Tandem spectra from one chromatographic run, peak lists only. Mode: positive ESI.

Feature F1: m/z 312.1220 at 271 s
182.9915: 20%
198.0694: 18%
202.1044: 18%
206.0650: 6%
210.0925: 14%
212.0768: 39%
240.1016: 83%
241.1075: 14%
266.0788: 11%
280.9474: 13%
284.0946: 66%
289.1692: 8%
310.1057: 14%
312.1212: 100%

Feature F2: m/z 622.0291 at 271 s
247.0881: 11%
259.1208: 13%
261.1642: 10%
293.9939: 8%
302.8244: 10%
312.1251: 11%
319.1819: 13%
357.2370: 10%
361.8896: 8%
404.0252: 8%
405.9361: 13%
411.9767: 10%
416.9577: 10%
433.4921: 15%
447.0331: 9%
450.8736: 12%
472.9077: 8%
478.0037: 8%
540.0048: 11%
543.1938: 9%
559.0087: 9%
622.0335: 100%

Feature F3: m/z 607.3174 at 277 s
179.0819: 9%
204.0972: 7%
233.1361: 49%
252.0847: 7%
278.1884: 100%
279.1971: 31%
280.2009: 5%
280.9359: 9%
285.0109: 5%
316.9491: 8%
335.0559: 7%
381.1431: 5%
388.7835: 5%
391.3093: 5%
428.8591: 5%
428.8963: 5%
432.4622: 6%
457.9076: 5%
459.9878: 5%
480.4982: 7%
501.3177: 4%
502.9296: 5%

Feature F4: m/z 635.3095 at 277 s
211.9056: 17%
218.1075: 9%
230.9439: 11%
233.1304: 19%
278.1914: 100%
279.1940: 48%
284.9573: 11%
312.1225: 50%
312.1667: 17%
313.1178: 7%
349.1269: 9%
355.2060: 13%
374.9485: 11%
394.8439: 8%
396.8593: 12%
406.9211: 10%
456.9352: 11%
488.0190: 14%
494.0565: 10%
512.1513: 8%
527.1823: 13%
540.9225: 9%

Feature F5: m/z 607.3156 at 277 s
191.0815: 10%
202.0706: 7%
233.1380: 11%
262.9731: 6%
278.1928: 100%
279.1968: 35%
313.2017: 8%
334.9153: 10%
392.1714: 9%
396.9966: 9%
408.9263: 8%
415.8777: 5%
416.1184: 5%
423.0598: 9%
434.7192: 6%
442.1181: 8%
447.9985: 6%
470.9446: 5%
494.8292: 8%
538.6876: 5%
567.0432: 6%
574.9578: 7%

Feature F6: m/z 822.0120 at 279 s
166.0498: 34%
322.8708: 14%
335.9394: 15%
354.9105: 17%
424.9202: 15%
444.1256: 16%
455.2347: 12%
542.9941: 14%
609.9070: 23%
618.9241: 18%
635.6443: 14%
636.8701: 17%
642.2935: 17%
642.9017: 19%
654.9826: 18%
677.1207: 13%
688.7840: 17%
695.9695: 13%
714.9008: 13%
734.6210: 12%
789.1876: 16%
822.0222: 100%

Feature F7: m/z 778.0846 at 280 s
241.9722: 10%
249.1780: 12%
290.9148: 16%
323.0080: 11%
440.9965: 10%
442.2090: 11%
479.0418: 12%
502.8395: 11%
514.0352: 10%
558.2190: 10%
573.9723: 13%
576.0139: 12%
577.7421: 13%
598.1143: 13%
608.8815: 17%
609.8010: 12%
624.9858: 12%
648.7156: 11%
662.4886: 11%
693.9855: 100%
694.0261: 23%
694.9915: 16%

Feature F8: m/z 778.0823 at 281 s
206.9447: 14%
341.0139: 15%
349.0920: 13%
353.3811: 19%
372.9834: 15%
384.8932: 12%
394.1267: 10%
396.9409: 12%
436.1766: 15%
462.0309: 10%
505.0214: 12%
514.8208: 10%
530.7767: 11%
543.2074: 11%
561.8420: 11%
561.9716: 24%
579.8286: 15%
599.1499: 15%
633.8152: 12%
693.9892: 100%
694.1835: 13%
708.2876: 14%

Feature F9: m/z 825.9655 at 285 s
171.1158: 4%
217.0121: 4%
219.1269: 4%
316.9617: 5%
372.0256: 4%
386.2470: 6%
402.0372: 5%
456.2235: 4%
498.7685: 6%
533.6164: 4%
550.7505: 4%
554.7707: 5%
603.2535: 4%
623.0686: 4%
661.9931: 5%
693.9599: 9%
710.9045: 4%
738.6375: 4%
822.0128: 9%
822.0751: 4%
823.0063: 8%
825.9691: 100%

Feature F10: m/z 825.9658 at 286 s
260.1312: 4%
285.0856: 7%
349.7593: 4%
404.0391: 5%
442.7346: 5%
458.0310: 5%
467.8830: 7%
544.1039: 5%
550.8014: 4%
581.8836: 4%
581.9307: 4%
585.9277: 6%
600.7720: 5%
660.9926: 4%
678.8929: 4%
686.0099: 4%
743.0039: 4%
793.7034: 4%
809.0769: 5%
822.0254: 13%
823.0235: 11%
825.9608: 100%

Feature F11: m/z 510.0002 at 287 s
185.0417: 50%
288.9819: 42%
304.9911: 29%
312.9823: 29%
339.9825: 39%
345.9249: 51%
368.9738: 42%
369.4563: 35%
378.0225: 29%
382.0718: 42%
385.1772: 36%
395.4742: 44%
397.4733: 46%
404.4909: 84%
411.1020: 35%
424.4714: 100%
433.4812: 31%
442.4842: 50%
451.4934: 31%
452.8463: 45%
478.2031: 31%
498.5051: 34%

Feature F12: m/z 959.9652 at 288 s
394.8308: 10%
435.0290: 15%
507.5038: 13%
507.8236: 11%
545.9348: 10%
554.8203: 16%
560.9570: 11%
593.0347: 20%
594.8105: 14%
628.9017: 14%
649.0579: 11%
691.0286: 12%
692.5796: 13%
704.9888: 10%
736.8820: 11%
767.0568: 15%
853.9437: 12%
875.0301: 13%
921.9962: 13%
957.5121: 11%
957.9178: 15%
957.9924: 100%

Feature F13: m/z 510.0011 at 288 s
220.9776: 31%
311.9639: 33%
328.9874: 33%
346.9292: 40%
357.2232: 36%
377.9814: 37%
378.9390: 38%
379.2346: 34%
389.8077: 32%
395.4826: 100%
396.4821: 36%
396.7755: 37%
406.9900: 37%
424.4729: 98%
425.4835: 50%
442.9916: 52%
451.4884: 78%
452.9836: 41%
469.0822: 51%
490.9451: 31%
492.3293: 46%
508.3402: 35%

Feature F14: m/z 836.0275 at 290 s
252.1509: 13%
346.9714: 7%
461.8583: 8%
486.3617: 8%
495.0097: 8%
530.8640: 12%
537.9052: 12%
554.1196: 8%
565.7617: 7%
570.9990: 11%
644.7711: 8%
653.1253: 8%
671.8680: 8%
672.5154: 8%
676.0154: 10%
681.1128: 8%
698.8239: 8%
745.0213: 9%
808.0043: 79%
809.0013: 11%
820.5584: 7%
836.0293: 100%

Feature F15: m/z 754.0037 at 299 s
282.7725: 7%
295.9293: 11%
320.9769: 10%
325.2077: 10%
368.1315: 12%
400.7829: 7%
410.9238: 9%
454.8798: 8%
476.0603: 13%
498.9925: 9%
512.0080: 13%
512.2532: 10%
514.7606: 8%
521.7841: 8%
579.9395: 8%
613.9575: 10%
660.9445: 7%
685.0109: 7%
711.9587: 100%
712.0540: 13%
712.9550: 17%
713.9567: 66%

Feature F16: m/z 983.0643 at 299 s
277.1768: 13%
328.8970: 9%
335.9713: 8%
384.8620: 8%
431.0668: 7%
526.5012: 9%
566.8538: 7%
595.0800: 7%
595.2169: 9%
616.2186: 7%
668.8810: 7%
700.9611: 10%
718.0927: 10%
760.7363: 7%
766.0242: 12%
785.4003: 8%
799.0666: 7%
800.9911: 7%
878.0302: 9%
922.0082: 100%
943.9766: 12%
944.0202: 7%

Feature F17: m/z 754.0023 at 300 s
277.0541: 10%
303.1276: 9%
314.9591: 7%
455.8805: 9%
467.9106: 7%
510.0029: 9%
515.0863: 7%
522.9623: 11%
575.0567: 8%
575.1068: 7%
579.9456: 7%
581.9308: 8%
590.1577: 7%
661.0004: 10%
711.9548: 100%
712.9714: 16%
713.9546: 23%
714.0166: 10%
714.1779: 7%
715.9505: 9%
740.0524: 8%
751.9037: 7%

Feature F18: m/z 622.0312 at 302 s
315.0591: 14%
348.8302: 10%
373.9785: 11%
377.9669: 15%
378.9615: 7%
404.9458: 6%
405.6758: 5%
415.8409: 8%
433.0314: 12%
448.4218: 11%
455.9948: 8%
460.8357: 8%
513.1780: 8%
534.7690: 10%
536.9679: 15%
537.4119: 9%
540.0007: 21%
542.0098: 11%
544.9436: 14%
547.0741: 8%
603.0317: 10%
622.0296: 100%

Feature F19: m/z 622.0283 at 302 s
166.9410: 15%
202.0204: 12%
282.9741: 11%
326.7824: 12%
329.9242: 21%
391.8602: 17%
393.9724: 12%
415.9749: 15%
416.8749: 19%
422.8635: 20%
441.1698: 13%
442.9783: 14%
455.9954: 11%
477.9912: 12%
480.0172: 12%
483.9991: 12%
491.0067: 13%
506.9412: 12%
534.9318: 13%
540.0017: 19%
563.1931: 11%
622.0229: 100%

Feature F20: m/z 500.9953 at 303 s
199.0076: 15%
215.0676: 13%
260.9303: 16%
289.9738: 17%
291.1588: 13%
303.9775: 21%
332.9207: 17%
342.9613: 16%
348.7993: 14%
349.6724: 17%
372.8760: 19%
387.4769: 20%
398.0303: 17%
410.0222: 14%
424.5063: 19%
424.9721: 14%
426.0378: 14%
444.9928: 17%
453.9615: 15%
471.4160: 16%
480.4878: 22%
499.2886: 100%

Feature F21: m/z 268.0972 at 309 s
182.1037: 4%
184.0728: 4%
184.1107: 41%
185.1189: 8%
189.0415: 5%
196.1146: 12%
212.1086: 46%
213.1112: 10%
214.1137: 5%
240.1010: 3%
268.0975: 100%

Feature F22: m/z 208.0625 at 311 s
184.1145: 61%
185.1168: 61%
187.5454: 27%
196.5659: 100%

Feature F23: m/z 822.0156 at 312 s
235.0648: 10%
303.1265: 16%
314.2061: 11%
459.0522: 11%
461.9409: 9%
482.8492: 8%
523.4528: 13%
531.0095: 11%
541.3400: 9%
550.1940: 13%
586.9411: 14%
596.5198: 10%
622.9935: 12%
623.6649: 10%
635.9138: 9%
653.0811: 11%
713.0454: 15%
725.6758: 12%
748.6969: 14%
762.0438: 10%
796.7993: 11%
822.0251: 100%

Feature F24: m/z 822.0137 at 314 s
288.8792: 8%
296.9030: 8%
320.0205: 12%
334.1005: 10%
339.0405: 12%
364.9502: 10%
400.8808: 15%
430.8763: 11%
480.0000: 10%
524.6610: 13%
575.0032: 9%
584.8027: 8%
590.7340: 10%
602.7360: 10%
650.8591: 10%
699.0662: 8%
703.8187: 8%
710.1616: 19%
731.1747: 9%
757.7031: 9%
800.5176: 8%
822.0215: 100%

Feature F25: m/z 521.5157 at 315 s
251.0931: 21%
257.1024: 17%
263.1747: 19%
336.4068: 17%
338.9812: 14%
348.9839: 15%
353.8652: 15%
376.9741: 16%
386.4762: 100%
386.9784: 23%
391.0341: 14%
395.4807: 59%
401.3598: 23%
421.0091: 27%
424.4728: 50%
424.9815: 18%
433.9539: 20%
442.4820: 36%
449.8655: 17%
457.8472: 20%
462.0961: 15%
489.4860: 15%

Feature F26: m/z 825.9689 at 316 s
321.1315: 4%
329.0990: 4%
376.8605: 6%
431.4889: 5%
433.2577: 4%
481.4323: 5%
535.0370: 5%
552.8293: 6%
617.9470: 7%
618.7041: 4%
663.0078: 5%
669.0579: 5%
673.0242: 7%
693.9427: 8%
697.0158: 5%
718.8300: 5%
736.0333: 4%
736.8840: 5%
760.6362: 5%
822.0278: 7%
823.0147: 8%
825.9639: 100%

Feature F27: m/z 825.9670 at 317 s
227.0564: 5%
256.9418: 5%
303.0186: 3%
343.1031: 5%
349.1011: 5%
373.0370: 4%
389.9839: 3%
496.8815: 5%
545.0264: 4%
578.0378: 3%
579.0007: 5%
581.9231: 4%
583.9460: 4%
628.1516: 5%
642.9541: 4%
682.0471: 3%
710.0878: 4%
725.0274: 4%
822.0126: 4%
823.0183: 5%
824.0168: 4%
825.9673: 100%

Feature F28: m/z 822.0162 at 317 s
288.9620: 19%
302.8656: 29%
315.9380: 15%
329.0639: 23%
438.8179: 22%
472.0400: 24%
485.9684: 18%
499.9057: 16%
550.0256: 17%
553.8621: 23%
578.6848: 15%
599.6993: 16%
605.6422: 34%
619.8700: 22%
642.9865: 17%
653.0040: 18%
688.7579: 17%
704.9531: 19%
721.0042: 14%
737.9718: 18%
820.0389: 25%
822.0274: 100%

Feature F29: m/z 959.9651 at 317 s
341.1357: 9%
424.4637: 12%
432.8901: 9%
452.4913: 16%
454.0537: 12%
507.9850: 9%
524.9519: 9%
580.0179: 10%
610.6423: 12%
623.4221: 16%
785.9744: 11%
787.7908: 13%
789.9992: 8%
816.7503: 8%
840.1609: 11%
856.7325: 9%
891.0496: 9%
902.0464: 8%
937.1880: 8%
957.9944: 100%
958.1276: 11%
959.9748: 9%

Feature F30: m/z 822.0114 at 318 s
236.9829: 15%
338.1556: 13%
403.8949: 9%
422.9428: 13%
423.1010: 11%
426.5074: 11%
494.9411: 11%
508.7186: 10%
508.8026: 13%
543.1205: 9%
545.8927: 14%
565.3093: 11%
591.0233: 10%
628.9727: 9%
652.8608: 12%
661.0760: 10%
666.7507: 9%
689.9869: 31%
734.8585: 11%
777.1611: 9%
783.2467: 9%
822.0157: 100%

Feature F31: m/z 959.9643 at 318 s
272.9400: 12%
368.1920: 12%
395.8911: 11%
414.8412: 12%
465.1128: 12%
476.5090: 17%
493.0006: 16%
502.8811: 13%
617.0585: 12%
663.0120: 12%
680.0024: 11%
740.6073: 12%
756.7537: 14%
756.8423: 12%
766.7090: 11%
779.1507: 12%
793.0782: 15%
798.7103: 11%
820.9993: 11%
838.8364: 12%
922.0093: 18%
957.9973: 100%

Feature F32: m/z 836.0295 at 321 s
190.0591: 14%
240.0880: 12%
456.6774: 12%
478.7860: 15%
486.9293: 18%
527.2291: 14%
535.0158: 16%
545.1345: 12%
585.9556: 20%
603.0842: 13%
612.9950: 14%
615.7947: 16%
625.0560: 12%
649.1780: 13%
660.9378: 15%
689.0492: 14%
710.3634: 16%
780.8617: 12%
785.2358: 11%
807.9958: 72%
809.0088: 18%
836.0337: 100%

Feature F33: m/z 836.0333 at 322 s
173.0873: 10%
184.9217: 8%
355.0563: 9%
356.9640: 10%
385.1753: 8%
539.2543: 10%
540.8394: 9%
576.8181: 13%
612.2374: 8%
650.0679: 9%
650.9598: 16%
654.1005: 8%
675.9582: 8%
684.7607: 9%
684.9383: 9%
700.9387: 7%
731.0291: 13%
743.1675: 11%
755.1413: 8%
758.0022: 11%
807.9926: 69%
836.0282: 100%

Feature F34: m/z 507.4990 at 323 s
201.1047: 31%
241.0677: 31%
290.1871: 33%
303.1273: 35%
320.8544: 31%
335.9133: 37%
345.0234: 30%
364.8991: 30%
368.9744: 36%
376.9788: 33%
386.4747: 79%
395.4821: 42%
404.4921: 55%
404.9851: 46%
433.4845: 100%
449.0185: 29%
451.4903: 90%
454.9288: 34%
480.4661: 56%
481.2280: 30%
489.5050: 36%
498.4961: 33%

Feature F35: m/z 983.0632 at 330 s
216.0980: 9%
260.9316: 7%
386.9565: 6%
450.7792: 7%
527.0250: 9%
565.0890: 7%
576.9191: 6%
615.7250: 7%
621.0632: 6%
689.9949: 7%
710.9479: 6%
786.8550: 6%
792.6752: 10%
822.9705: 6%
824.9193: 8%
826.9388: 10%
886.8968: 7%
901.0446: 7%
922.0115: 100%
923.0053: 18%
924.0176: 15%
943.9971: 6%

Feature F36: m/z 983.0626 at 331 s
392.4158: 10%
418.7997: 13%
421.9974: 12%
446.7539: 18%
464.9586: 11%
513.6563: 10%
519.4914: 10%
546.9158: 9%
579.4141: 8%
606.9954: 8%
633.7307: 10%
695.3460: 9%
696.7576: 9%
737.0007: 9%
739.0016: 9%
749.0040: 11%
796.6341: 9%
835.6441: 10%
910.5358: 10%
922.0168: 100%
923.0083: 20%
955.1782: 11%

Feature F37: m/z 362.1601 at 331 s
204.1073: 8%
205.1049: 10%
208.9269: 12%
218.1163: 12%
229.1086: 12%
230.0790: 21%
230.1186: 11%
232.0960: 8%
246.1097: 22%
257.1025: 12%
259.0930: 12%
274.1073: 23%
285.1808: 9%
302.1433: 8%
306.1279: 31%
323.2177: 9%
333.2534: 12%
334.1260: 13%
334.1639: 14%
335.1277: 22%
342.2300: 9%
362.1565: 100%

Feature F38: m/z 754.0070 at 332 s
298.0684: 18%
392.9778: 15%
394.8695: 8%
448.9150: 10%
466.0033: 10%
502.9511: 8%
505.0423: 9%
506.8522: 12%
533.0557: 10%
544.2268: 9%
545.9011: 10%
564.9573: 9%
577.1381: 10%
579.9412: 35%
599.9330: 11%
619.1748: 12%
675.9796: 16%
711.9493: 100%
712.0885: 10%
712.9516: 13%
713.9471: 53%
713.9987: 16%

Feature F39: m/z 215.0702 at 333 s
170.1543: 8%
184.1116: 100%
184.1358: 9%
185.1107: 22%
186.0578: 12%
194.0893: 10%
196.0075: 7%
212.1094: 78%
213.1091: 7%

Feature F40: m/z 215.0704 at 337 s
168.0823: 13%
182.1059: 9%
183.1117: 5%
184.1129: 78%
185.1161: 7%
187.1197: 5%
198.1457: 6%
200.0525: 8%
204.0583: 13%
210.9942: 7%
212.1057: 100%
213.0803: 14%
213.1076: 6%
213.1435: 11%

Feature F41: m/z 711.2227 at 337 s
336.1187: 7%
388.0661: 4%
398.0903: 91%
399.0959: 8%
416.1006: 100%
417.1053: 21%

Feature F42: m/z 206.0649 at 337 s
184.1091: 58%
185.1168: 100%

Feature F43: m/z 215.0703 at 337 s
168.0776: 14%
180.0745: 16%
183.1021: 13%
184.1129: 92%
192.0783: 8%
195.0522: 14%
212.0335: 21%
212.1091: 100%

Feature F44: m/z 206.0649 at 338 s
169.0900: 93%
203.5634: 100%

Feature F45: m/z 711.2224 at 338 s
207.0290: 9%
217.0820: 7%
323.9720: 7%
336.1199: 16%
388.0661: 12%
389.0620: 8%
390.1115: 9%
394.2551: 6%
398.0903: 80%
399.0951: 21%
400.0900: 10%
402.1817: 6%
416.1025: 100%
417.1068: 35%
418.1228: 8%
420.0903: 6%
439.1071: 6%
508.8180: 6%
552.8779: 6%
560.9418: 6%
603.1451: 7%
615.4545: 8%

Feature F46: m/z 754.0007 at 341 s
244.1155: 8%
268.0945: 8%
284.9998: 9%
336.1249: 9%
404.9871: 8%
414.8866: 7%
445.7946: 10%
551.0287: 7%
564.9873: 9%
573.0924: 8%
578.9109: 7%
584.9184: 13%
587.0190: 10%
590.4482: 8%
593.8904: 9%
623.0305: 7%
668.0280: 7%
700.9322: 9%
711.9570: 100%
712.9639: 15%
713.9600: 18%
723.1599: 7%

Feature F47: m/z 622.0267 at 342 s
253.9991: 11%
320.9586: 9%
330.0226: 15%
336.1342: 11%
360.8102: 16%
393.9664: 11%
398.9756: 13%
413.9698: 8%
415.9657: 13%
438.9770: 12%
451.0441: 8%
463.1066: 9%
517.1567: 14%
521.0162: 11%
539.9990: 25%
545.0334: 11%
549.1649: 11%
585.0533: 8%
601.0878: 10%
619.2962: 10%
620.2324: 8%
622.0285: 100%

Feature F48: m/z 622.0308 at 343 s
180.9850: 9%
327.0679: 10%
329.9056: 10%
334.1006: 9%
350.9985: 8%
353.1339: 13%
380.8422: 15%
385.9260: 9%
409.0725: 11%
442.4751: 10%
448.9429: 9%
457.9782: 9%
462.0558: 15%
470.9184: 11%
481.9661: 12%
527.0179: 12%
539.0385: 13%
540.0146: 34%
558.0359: 10%
565.0845: 15%
579.9340: 10%
622.0254: 100%

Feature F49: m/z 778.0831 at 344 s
256.0177: 11%
286.8815: 11%
287.1280: 19%
406.7956: 13%
467.7895: 11%
479.0517: 9%
486.9252: 14%
507.1604: 18%
513.3470: 9%
552.8171: 9%
554.0425: 15%
564.1721: 11%
600.9601: 9%
614.0659: 10%
669.0338: 10%
686.2261: 9%
687.0709: 10%
693.9922: 100%
695.0394: 10%
703.0007: 9%
717.4419: 13%
765.9651: 9%

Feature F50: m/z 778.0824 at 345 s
181.0901: 19%
245.0671: 10%
266.9288: 11%
276.9218: 11%
327.0636: 9%
336.1246: 11%
433.2258: 13%
451.9523: 10%
467.0370: 9%
491.0348: 15%
500.8560: 13%
523.4697: 10%
541.0036: 15%
549.7488: 10%
572.9026: 15%
626.7431: 11%
650.8047: 14%
657.0024: 9%
660.9455: 9%
674.9868: 12%
693.9946: 100%
694.9985: 10%

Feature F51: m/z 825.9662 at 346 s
234.9193: 4%
235.1032: 3%
247.0491: 3%
341.0070: 3%
346.8614: 3%
408.8051: 4%
422.8211: 5%
437.0594: 5%
502.8135: 4%
506.9483: 3%
535.4583: 3%
542.8989: 3%
573.8361: 5%
578.7947: 3%
588.8518: 3%
664.4490: 4%
669.0211: 3%
677.0153: 3%
693.9519: 4%
822.0271: 7%
823.0204: 5%
825.9674: 100%

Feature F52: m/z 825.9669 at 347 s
336.1334: 4%
339.0332: 7%
395.9129: 4%
401.0683: 4%
422.0361: 4%
521.7590: 5%
559.9323: 5%
565.0035: 3%
576.8198: 4%
577.1152: 4%
585.9340: 4%
597.0975: 5%
603.0193: 4%
614.9350: 3%
668.2783: 5%
678.8033: 3%
701.0367: 5%
729.0275: 5%
755.9956: 3%
790.3674: 4%
823.1106: 4%
825.9652: 100%

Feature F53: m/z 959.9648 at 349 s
336.1188: 14%
344.0679: 7%
361.9496: 6%
379.8235: 9%
380.9638: 6%
409.1333: 7%
415.8169: 6%
432.4799: 6%
444.8965: 10%
507.4857: 6%
590.1673: 5%
602.8829: 6%
629.0345: 8%
671.0981: 7%
677.2044: 11%
751.6835: 9%
825.9762: 7%
860.9807: 7%
865.3132: 7%
902.0305: 6%
941.4919: 10%
957.9911: 100%

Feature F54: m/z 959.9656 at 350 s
268.8947: 9%
336.1184: 21%
471.0591: 9%
526.8821: 12%
544.7868: 9%
595.4465: 9%
620.1724: 10%
632.7422: 9%
642.5985: 8%
659.8995: 10%
715.0056: 13%
759.6934: 10%
778.3826: 10%
778.9745: 9%
788.0150: 9%
854.9969: 8%
861.0709: 10%
910.3242: 13%
924.9817: 8%
943.9600: 8%
957.9192: 10%
957.9939: 100%

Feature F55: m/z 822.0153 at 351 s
238.8953: 16%
337.8923: 22%
354.0657: 29%
390.0959: 19%
450.7093: 14%
488.8569: 24%
501.0280: 27%
529.0325: 18%
545.9907: 38%
550.9957: 28%
574.9944: 17%
624.8844: 22%
627.0449: 27%
633.0280: 15%
698.9886: 17%
701.6388: 30%
715.9299: 15%
749.3295: 16%
754.6848: 22%
767.1316: 18%
785.5104: 19%
822.0125: 100%

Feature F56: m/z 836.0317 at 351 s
292.9733: 11%
396.8788: 15%
450.8807: 16%
462.9203: 10%
466.8264: 14%
526.7890: 10%
533.3394: 13%
548.9015: 10%
563.0062: 13%
571.1292: 10%
578.8648: 10%
590.8903: 11%
607.6652: 12%
631.0435: 15%
646.0526: 15%
664.0282: 10%
672.8131: 9%
736.7284: 15%
808.0060: 100%
808.9990: 15%
809.6442: 14%
836.0283: 67%

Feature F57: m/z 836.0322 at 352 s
311.1781: 9%
313.9736: 15%
338.0109: 8%
350.7206: 10%
359.2570: 14%
366.0242: 13%
452.9095: 11%
504.9077: 10%
570.7533: 11%
578.1028: 9%
578.7601: 9%
594.7528: 8%
629.6730: 8%
635.0728: 14%
635.6398: 9%
682.8566: 12%
702.7418: 8%
704.8092: 9%
783.0291: 11%
808.0000: 100%
809.0119: 28%
836.0364: 69%

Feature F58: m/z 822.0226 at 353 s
233.9181: 25%
256.9174: 14%
291.1968: 24%
306.0305: 13%
341.8911: 12%
396.8911: 19%
398.1652: 21%
406.8404: 20%
494.9318: 20%
515.7785: 16%
544.8458: 16%
567.8174: 13%
610.8195: 14%
620.7653: 12%
624.9393: 21%
676.8927: 12%
682.9691: 15%
688.7061: 13%
710.8562: 11%
740.2383: 12%
778.9033: 12%
822.0165: 100%

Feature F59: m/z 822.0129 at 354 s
315.0307: 9%
367.0059: 18%
413.0634: 11%
451.0421: 11%
462.9682: 9%
482.1520: 15%
491.1147: 14%
527.8214: 10%
576.8943: 9%
603.9927: 14%
609.1489: 20%
639.1243: 10%
653.3542: 18%
673.4081: 14%
681.8912: 17%
689.0172: 13%
691.2105: 12%
730.3333: 10%
752.0123: 12%
753.7674: 11%
782.9899: 11%
822.0146: 100%

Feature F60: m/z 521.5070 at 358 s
188.0220: 28%
274.0243: 25%
306.9464: 26%
328.9142: 28%
330.9669: 26%
334.9910: 33%
339.9808: 47%
366.6904: 35%
368.9738: 27%
374.0233: 35%
386.4752: 77%
386.9767: 49%
395.4837: 87%
400.4710: 33%
404.8672: 25%
424.4797: 67%
433.4791: 67%
451.4952: 100%
454.0242: 27%
499.1579: 26%
503.0456: 36%
514.7408: 34%

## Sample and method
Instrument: maXis
Method: C18 reversed phase, ESI, maXis Q-TOF
Run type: standard
Dataset: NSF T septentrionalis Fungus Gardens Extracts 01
